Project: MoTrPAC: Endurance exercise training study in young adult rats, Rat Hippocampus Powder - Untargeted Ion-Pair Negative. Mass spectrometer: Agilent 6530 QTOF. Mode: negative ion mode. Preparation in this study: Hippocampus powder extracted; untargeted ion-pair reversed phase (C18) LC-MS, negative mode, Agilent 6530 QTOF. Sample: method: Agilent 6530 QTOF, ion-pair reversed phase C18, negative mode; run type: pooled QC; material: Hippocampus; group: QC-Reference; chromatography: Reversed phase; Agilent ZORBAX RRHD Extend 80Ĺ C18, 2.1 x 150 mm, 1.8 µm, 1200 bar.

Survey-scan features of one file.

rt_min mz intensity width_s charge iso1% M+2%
0.66 670.869 8.2e2 5 - - -
0.68 678.949 7.9e2 27 - - -
0.70 654.943 9.3e2 5 - - -
0.71 621.000 1.1e3 17 - - -
0.73 592.941 1.1e3 52 - - -
0.73 600.956 8.8e2 19 - - -
0.73 694.911 8.6e2 21 - - -
0.73 692.914 8.2e2 20 - - -
0.75 656.964 1.1e3 8 - - -
0.75 596.956 9.4e2 22 - - -
0.75 432.952 9.3e2 20 - - -
0.76 674.942 1.0e3 19 - - -
0.76 334.977 8.5e2 26 - - -
0.81 492.942 1.1e3 17 - - -
0.81 710.878 8.8e2 11 - - -
0.81 476.965 8.4e2 5 - - -
0.88 694.906 8.0e2 10 - - -
0.90 1038.929 9.3e2 11 - - -
0.91 576.936 1.3e3 23 - - -
0.91 534.915 1.1e3 28 - - -
0.91 532.922 9.2e2 9 - - -
0.91 618.922 9.0e2 37 - - -
0.93 518.951 1.0e3 7 - - -
0.93 756.946 9.8e2 7 - - -
0.93 517.957 8.3e2 7 - - -
0.95 116.929 2.6e3 7 - - -
0.95 158.939 1.3e3 9 - - -
0.95 546.985 1.2e3 6 - - -
0.95 476.962 8.7e2 7 - - -
1.00 726.976 3.4e3 5 - - -
1.00 1110.949 3.1e3 8 - - -
1.00 740.952 2.2e3 5 - - -
1.00 658.948 1.7e3 10 - - -
1.01 904.959 3.0e3 9 - - -
1.01 953.964 2.7e3 5 - - -
1.01 1151.968 1.6e3 11 - - -
1.03 463.008 3.3e3 10 - - -
1.03 447.033 2.9e3 9 - - -
1.05 902.984 2.0e3 7 - - -
1.05 614.917 1.5e3 9 - - -
